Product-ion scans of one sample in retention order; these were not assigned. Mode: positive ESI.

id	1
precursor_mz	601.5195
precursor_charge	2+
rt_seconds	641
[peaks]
95.085 / 999, 229.002 / 962, 81.070 / 685, 278.284 / 684, 57.070 / 627, 214.985 / 474
69.070 / 438, 93.070 / 413, 83.085 / 411, 67.054 / 402, 412.349 / 386, 85.101 / 378
109.101 / 367, 314.084 / 276, 230.665 / 272, 71.085 / 262, 384.318 / 253, 559.134 / 242
356.155 / 241, 291.020 / 232, 298.125 / 227, 608.995 / 226, 97.101 / 223, 79.054 / 216
121.101 / 213, 198.991 / 212, 314.687 / 199, 68.227 / 192

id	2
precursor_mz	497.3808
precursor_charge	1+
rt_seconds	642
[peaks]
497.379 / 999, 91.991 / 273, 276.124 / 145, 350.220 / 130, 414.934 / 129, 78.982 / 124
132.029 / 122, 89.012 / 118

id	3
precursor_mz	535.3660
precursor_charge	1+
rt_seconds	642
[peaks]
214.986 / 999, 230.980 / 460, 232.996 / 399, 248.991 / 343, 234.974 / 228, 216.964 / 193
200.970 / 171, 250.971 / 107, 198.990 / 103, 303.076 / 99, 218.980 / 95, 285.064 / 92
379.313 / 82, 89.063 / 71, 118.901 / 71, 121.133 / 58, 57.070 / 57

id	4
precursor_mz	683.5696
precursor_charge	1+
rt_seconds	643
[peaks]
184.073 / 999, 86.096 / 80, 384.324 / 41, 125.000 / 32, 185.076 / 25, 105.070 / 17
382.386 / 13, 60.081 / 13, 104.107 / 11, 383.391 / 10

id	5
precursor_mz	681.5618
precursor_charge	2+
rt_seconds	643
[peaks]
184.073 / 999, 381.383 / 197, 645.627 / 100, 100.112 / 90, 86.096 / 71, 364.357 / 54
125.000 / 38, 185.077 / 24, 117.138 / 15, 60.081 / 12, 104.107 / 11

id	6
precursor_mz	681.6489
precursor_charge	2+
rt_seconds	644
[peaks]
184.073 / 999, 381.383 / 198, 645.627 / 104, 86.096 / 86, 100.112 / 82, 364.356 / 44
125.000 / 30, 185.076 / 21, 60.081 / 13, 117.138 / 12

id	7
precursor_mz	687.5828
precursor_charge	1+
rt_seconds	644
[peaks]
184.073 / 999, 86.096 / 79, 125.000 / 31, 185.077 / 20, 60.081 / 16, 581.308 / 13
186.076 / 12, 417.421 / 11, 166.138 / 10

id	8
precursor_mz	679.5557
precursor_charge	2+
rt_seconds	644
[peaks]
184.073 / 999, 86.096 / 66, 125.000 / 33, 185.076 / 19, 60.081 / 17, 485.590 / 15
333.768 / 14, 255.706 / 13, 180.038 / 13, 142.835 / 12, 141.832 / 12, 219.080 / 12
382.749 / 11, 108.150 / 10, 189.453 / 10

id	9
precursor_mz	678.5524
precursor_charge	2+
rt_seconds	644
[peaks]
184.073 / 999, 185.077 / 204, 186.077 / 112, 86.096 / 108, 465.903 / 31, 91.991 / 28
516.997 / 27, 120.813 / 27, 102.865 / 26, 223.003 / 26, 343.644 / 26, 205.276 / 25
60.356 / 23, 61.929 / 21, 91.175 / 21

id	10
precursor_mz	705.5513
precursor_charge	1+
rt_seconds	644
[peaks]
184.073 / 999, 522.486 / 861, 86.096 / 501, 646.472 / 373, 146.981 / 293, 705.555 / 100
609.163 / 88, 89.033 / 83, 283.070 / 79, 58.076 / 69, 56.898 / 61

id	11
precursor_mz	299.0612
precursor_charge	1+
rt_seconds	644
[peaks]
285.027 / 999, 283.048 / 487, 299.063 / 337, 268.996 / 151, 91.057 / 149, 73.047 / 138
227.040 / 91, 151.066 / 65, 162.009 / 54, 62.982 / 52, 63.920 / 44, 54.995 / 41

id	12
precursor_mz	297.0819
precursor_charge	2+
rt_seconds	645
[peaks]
299.061 / 999, 283.030 / 176, 281.050 / 107, 266.998 / 31, 91.057 / 30, 73.047 / 28
225.042 / 26, 265.019 / 17

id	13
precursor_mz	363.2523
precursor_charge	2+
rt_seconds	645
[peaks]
149.023 / 999, 57.070 / 970, 99.116 / 44, 91.991 / 26, 167.033 / 22, 185.185 / 12
72.936 / 12, 107.892 / 11, 209.121 / 11, 71.086 / 11, 237.094 / 11, 99.179 / 11
231.841 / 11, 203.262 / 10

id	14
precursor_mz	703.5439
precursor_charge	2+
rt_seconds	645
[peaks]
520.478 / 999, 184.073 / 970, 385.327 / 434, 644.467 / 321, 386.331 / 303, 146.981 / 277
86.096 / 274, 105.070 / 205, 402.357 / 203, 403.359 / 191, 384.323 / 177, 698.544 / 172
249.332 / 133, 64.458 / 122, 355.387 / 122, 215.250 / 120, 551.233 / 120, 169.668 / 118
154.178 / 112, 217.513 / 108, 245.693 / 108, 73.067 / 106, 66.308 / 97, 51.680 / 79

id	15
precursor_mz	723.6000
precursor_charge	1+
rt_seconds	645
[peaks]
723.598 / 999, 91.992 / 91, 128.828 / 85, 697.513 / 81, 166.795 / 73, 219.243 / 63
72.923 / 61

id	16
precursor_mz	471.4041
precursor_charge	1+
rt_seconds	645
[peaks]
185.029 / 999, 169.034 / 842, 237.133 / 547, 153.039 / 482, 167.019 / 430, 405.320 / 296
151.024 / 194, 171.013 / 103, 235.118 / 45, 253.128 / 44, 471.402 / 38, 155.018 / 36
153.003 / 36, 237.763 / 35, 219.122 / 34, 135.029 / 32, 103.012 / 32, 273.076 / 32
245.792 / 30, 151.135 / 29, 53.986 / 27

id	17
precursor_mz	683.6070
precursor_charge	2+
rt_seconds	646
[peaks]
184.073 / 999, 384.325 / 168, 86.096 / 84, 105.070 / 51, 401.351 / 50, 131.085 / 37
117.070 / 33, 124.999 / 32, 355.298 / 23, 145.101 / 17, 185.078 / 13, 104.107 / 12
81.070 / 11, 60.081 / 10, 665.585 / 10

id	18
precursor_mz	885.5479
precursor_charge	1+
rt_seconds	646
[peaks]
625.513 / 999, 283.019 / 885, 341.303 / 734, 184.074 / 603, 273.224 / 431, 617.243 / 418
314.858 / 413, 273.912 / 380

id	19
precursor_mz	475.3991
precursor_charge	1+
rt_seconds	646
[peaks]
171.014 / 999, 155.019 / 197, 153.003 / 144, 239.113 / 109, 223.118 / 107, 273.224 / 100
316.788 / 90, 162.037 / 85, 356.411 / 83, 140.998 / 83, 91.992 / 83, 383.361 / 78
323.141 / 78, 89.029 / 71

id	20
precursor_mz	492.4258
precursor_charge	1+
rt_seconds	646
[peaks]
171.014 / 999, 475.398 / 381, 239.112 / 244, 155.019 / 197, 153.003 / 165, 391.304 / 128
223.117 / 66, 221.102 / 62, 457.382 / 28, 89.055 / 19, 225.932 / 18, 125.949 / 18
294.805 / 18, 91.004 / 17, 137.008 / 16, 111.024 / 15, 63.981 / 14

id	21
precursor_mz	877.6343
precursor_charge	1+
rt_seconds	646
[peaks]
877.633 / 999, 715.580 / 82, 91.991 / 63, 283.017 / 50, 125.859 / 46, 365.104 / 45
120.954 / 44, 485.314 / 42, 356.234 / 41, 85.102 / 39, 72.047 / 33

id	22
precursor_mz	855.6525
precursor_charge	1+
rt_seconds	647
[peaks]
271.312 / 999, 289.322 / 135, 513.535 / 116, 259.313 / 103, 495.523 / 35, 242.248 / 17
369.359 / 15, 85.028 / 14, 503.538 / 14, 573.536 / 14, 700.322 / 14, 215.809 / 13
81.070 / 13, 185.150 / 12, 545.363 / 12, 220.038 / 12, 234.904 / 11, 80.910 / 11

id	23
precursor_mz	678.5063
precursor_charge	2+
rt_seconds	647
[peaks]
184.073 / 999, 86.096 / 72, 185.076 / 33, 124.999 / 29, 60.081 / 24, 186.078 / 24

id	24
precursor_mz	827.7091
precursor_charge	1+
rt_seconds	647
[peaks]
827.710 / 999, 184.073 / 441, 91.991 / 284, 628.381 / 211, 549.479 / 201, 777.558 / 197
255.883 / 192, 659.850 / 189, 745.688 / 180, 246.311 / 180, 109.102 / 173, 227.266 / 165
418.720 / 163, 521.207 / 162

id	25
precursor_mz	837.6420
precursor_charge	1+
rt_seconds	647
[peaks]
271.312 / 999, 259.312 / 85, 289.322 / 67, 513.536 / 55, 497.541 / 37, 85.028 / 35
495.524 / 35, 483.523 / 24, 81.070 / 24, 477.722 / 20, 242.247 / 19, 95.085 / 18
595.512 / 18, 91.991 / 15, 97.089 / 15, 184.073 / 14, 103.131 / 13

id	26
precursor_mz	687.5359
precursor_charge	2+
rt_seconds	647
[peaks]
184.073 / 999, 86.096 / 85, 185.077 / 49, 124.999 / 20, 60.081 / 19, 186.077 / 13

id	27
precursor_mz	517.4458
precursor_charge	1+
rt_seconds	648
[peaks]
171.014 / 999, 109.100 / 535, 142.261 / 524, 145.650 / 500, 110.386 / 457, 117.627 / 455
89.928 / 424

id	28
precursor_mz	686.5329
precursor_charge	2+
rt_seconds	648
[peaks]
184.073 / 999, 86.096 / 72, 185.077 / 60, 124.999 / 31, 60.081 / 20, 387.343 / 18

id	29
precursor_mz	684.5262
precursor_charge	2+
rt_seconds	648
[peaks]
184.073 / 999, 86.096 / 77, 385.328 / 64, 384.326 / 49, 185.077 / 38, 125.000 / 29
105.070 / 22, 60.081 / 18, 117.070 / 18, 131.085 / 17, 401.353 / 17, 402.355 / 14
89.060 / 12, 569.404 / 11, 104.107 / 10

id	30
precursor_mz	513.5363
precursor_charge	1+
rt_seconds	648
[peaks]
271.312 / 999, 289.322 / 121, 259.312 / 111, 242.246 / 15, 82.065 / 15, 513.535 / 11

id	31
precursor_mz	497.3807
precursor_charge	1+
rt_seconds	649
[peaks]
497.380 / 999, 91.992 / 176, 272.718 / 152, 336.124 / 134, 121.128 / 106

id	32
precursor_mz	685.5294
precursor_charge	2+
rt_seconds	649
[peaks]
184.073 / 999, 86.096 / 78, 185.077 / 56, 386.340 / 46, 125.000 / 35, 384.324 / 28
105.070 / 27, 60.081 / 18, 385.329 / 18, 131.086 / 13

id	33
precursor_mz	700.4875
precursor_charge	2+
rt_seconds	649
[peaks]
184.073 / 999, 146.981 / 909, 86.096 / 323, 517.420 / 296, 495.440 / 223, 185.077 / 124
95.085 / 102, 641.413 / 92, 71.085 / 82, 57.070 / 71, 91.992 / 60, 109.101 / 47
85.101 / 44, 81.070 / 43, 211.206 / 41, 700.485 / 39, 413.203 / 38, 147.604 / 32
104.107 / 31, 171.015 / 31, 123.117 / 30, 355.430 / 29, 215.223 / 28, 67.054 / 28
500.644 / 27, 169.035 / 26, 83.085 / 26, 77.157 / 25

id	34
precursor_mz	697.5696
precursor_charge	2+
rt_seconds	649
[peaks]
184.073 / 999, 514.458 / 149, 86.096 / 130, 638.449 / 70, 146.982 / 47, 185.076 / 39
125.000 / 31, 209.047 / 20, 60.081 / 14, 505.478 / 12, 71.073 / 11, 604.678 / 10
209.396 / 10

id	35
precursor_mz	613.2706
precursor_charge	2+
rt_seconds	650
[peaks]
57.070 / 999, 71.085 / 857, 95.085 / 837, 85.101 / 727, 81.070 / 521, 327.288 / 455
67.054 / 400, 109.101 / 381, 83.085 / 360, 340.003 / 322, 93.070 / 322, 97.101 / 225
69.070 / 216, 123.117 / 204, 324.308 / 183, 107.085 / 177, 91.054 / 175, 239.235 / 164
483.397 / 151, 79.054 / 150, 324.119 / 144, 119.085 / 143, 568.527 / 135, 151.147 / 131
356.079 / 128, 215.605 / 126, 91.991 / 126, 176.281 / 124

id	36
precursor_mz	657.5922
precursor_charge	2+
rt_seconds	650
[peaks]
358.309 / 999, 105.070 / 547, 274.091 / 533, 384.325 / 509, 186.076 / 262, 167.033 / 225
144.065 / 207, 197.044 / 179, 204.087 / 163, 138.055 / 162, 126.055 / 148, 401.351 / 146
375.336 / 144, 121.028 / 100, 131.086 / 96, 292.103 / 82, 60.044 / 80, 355.299 / 80
117.070 / 79, 122.096 / 79, 256.081 / 74, 179.034 / 70, 215.055 / 65, 168.066 / 58
196.060 / 52, 109.102 / 50, 214.070 / 50, 129.826 / 46

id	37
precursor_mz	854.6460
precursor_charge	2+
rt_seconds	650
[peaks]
270.305 / 999, 512.528 / 109, 288.316 / 103, 258.306 / 81, 748.362 / 31, 213.479 / 27
696.381 / 27, 103.203 / 26, 621.237 / 25, 834.579 / 25, 172.954 / 24, 77.082 / 23
326.830 / 22, 60.277 / 21, 91.428 / 19, 67.054 / 18, 60.209 / 17

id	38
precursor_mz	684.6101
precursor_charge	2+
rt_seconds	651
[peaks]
184.073 / 999, 385.328 / 121, 384.325 / 87, 86.096 / 71, 105.070 / 44, 185.077 / 39
131.085 / 39, 402.355 / 37, 125.000 / 29, 117.070 / 23, 401.353 / 22, 60.081 / 18
145.101 / 14, 355.298 / 14, 356.300 / 13, 104.107 / 13

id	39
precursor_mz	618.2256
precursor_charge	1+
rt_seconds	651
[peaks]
618.229 / 999, 95.085 / 310, 91.991 / 262, 109.101 / 260, 81.070 / 223, 71.085 / 201
69.069 / 170, 73.957 / 170, 97.101 / 166, 229.278 / 164, 93.070 / 145, 89.007 / 139
52.076 / 128

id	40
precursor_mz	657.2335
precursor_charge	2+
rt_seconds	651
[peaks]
358.310 / 999, 274.091 / 977, 105.070 / 583, 167.034 / 468, 384.325 / 452, 186.076 / 450
144.065 / 374, 138.055 / 293, 197.044 / 276, 204.085 / 269, 126.055 / 243, 121.028 / 220
60.044 / 212, 375.337 / 172, 179.034 / 171, 401.352 / 168, 168.065 / 159, 214.071 / 156
232.081 / 148, 256.081 / 143, 215.055 / 141, 292.099 / 136, 117.070 / 112, 131.085 / 112
166.049 / 97, 81.070 / 87, 91.054 / 71, 172.060 / 70

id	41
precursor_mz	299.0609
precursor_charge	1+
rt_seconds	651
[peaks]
285.028 / 999, 283.048 / 287, 299.061 / 178, 268.996 / 160, 91.057 / 122, 227.039 / 93
73.047 / 87, 267.018 / 83

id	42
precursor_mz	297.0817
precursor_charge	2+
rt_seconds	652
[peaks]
299.061 / 999, 283.030 / 185, 281.050 / 107, 266.998 / 37, 91.057 / 32, 225.042 / 24
73.047 / 23, 265.018 / 16

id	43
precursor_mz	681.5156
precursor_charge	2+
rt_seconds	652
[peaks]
184.073 / 999, 381.383 / 114, 86.096 / 75, 100.112 / 61, 645.626 / 45, 125.000 / 31
364.356 / 24, 185.076 / 14, 60.081 / 14, 117.138 / 13, 104.106 / 12

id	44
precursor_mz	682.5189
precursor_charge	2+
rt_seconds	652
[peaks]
184.073 / 999, 185.077 / 71, 86.096 / 68, 382.386 / 61, 381.382 / 35, 646.626 / 35
100.112 / 33, 125.000 / 25, 285.128 / 17, 194.103 / 16, 91.991 / 15, 60.081 / 14
174.575 / 12, 87.099 / 10

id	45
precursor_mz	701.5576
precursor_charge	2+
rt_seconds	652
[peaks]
184.073 / 999, 384.325 / 134, 86.096 / 77, 401.351 / 68, 105.070 / 34, 124.999 / 34
131.085 / 23, 117.070 / 20, 146.981 / 19, 355.298 / 19, 665.596 / 14, 60.081 / 14

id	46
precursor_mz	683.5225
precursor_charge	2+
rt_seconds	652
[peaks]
184.073 / 999, 384.325 / 985, 105.070 / 290, 401.352 / 267, 131.085 / 202, 117.069 / 168
355.299 / 138, 145.101 / 109, 185.076 / 99, 367.298 / 58, 86.096 / 58, 187.148 / 48
143.085 / 45, 159.117 / 41, 122.096 / 39, 124.999 / 33, 81.069 / 32, 272.200 / 30
665.592 / 27, 201.164 / 26, 95.085 / 26, 171.117 / 22, 157.101 / 22, 215.179 / 19
711.939 / 18, 353.285 / 18, 197.130 / 18, 185.132 / 18

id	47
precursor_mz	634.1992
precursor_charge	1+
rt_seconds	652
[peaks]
95.085 / 999, 91.998 / 944, 455.751 / 607, 79.054 / 530, 89.101 / 527

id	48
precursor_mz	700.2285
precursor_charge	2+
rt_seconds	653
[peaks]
184.073 / 999, 104.992 / 947, 146.981 / 338, 86.096 / 175, 495.441 / 150, 517.421 / 132
95.085 / 52, 71.085 / 47, 185.077 / 42, 106.249 / 37, 105.069 / 37, 68.107 / 37
125.000 / 34, 215.435 / 32, 68.488 / 32, 144.301 / 31, 108.840 / 30, 80.768 / 30
79.585 / 28, 90.238 / 27, 62.756 / 26, 53.981 / 26, 51.245 / 24

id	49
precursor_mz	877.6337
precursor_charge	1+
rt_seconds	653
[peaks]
877.632 / 999, 715.576 / 127, 347.094 / 78, 365.105 / 76, 91.998 / 48, 283.018 / 43
640.468 / 29, 157.994 / 24, 701.434 / 24, 696.090 / 23, 143.181 / 22, 356.667 / 21
399.144 / 21, 63.949 / 17

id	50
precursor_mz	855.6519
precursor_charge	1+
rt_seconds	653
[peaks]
271.312 / 999, 289.322 / 131, 513.536 / 113, 259.312 / 91, 495.523 / 30, 242.246 / 21
483.524 / 17, 270.306 / 15, 497.540 / 11, 95.085 / 10

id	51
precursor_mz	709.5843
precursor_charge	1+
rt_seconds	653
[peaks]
184.073 / 999, 86.096 / 72, 125.000 / 41, 146.982 / 24, 185.076 / 19, 60.081 / 17
186.077 / 12

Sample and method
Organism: Homo sapiens
Mass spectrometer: Thermo Q Exactive Orbitrap
Preparation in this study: Cells washed with saline, scraped into cold methanol with internal standards; polar lipids analysed on a C18 column (A549 also on C30), positive mode, Q Exactive Orbitrap, full scan 220-2500 m/z at 140,000 resolution.
Run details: material: lung cancer cells; genotype: wild type; time: 24 hours; strain: A549; method: reversed phase C18, positive mode
Title: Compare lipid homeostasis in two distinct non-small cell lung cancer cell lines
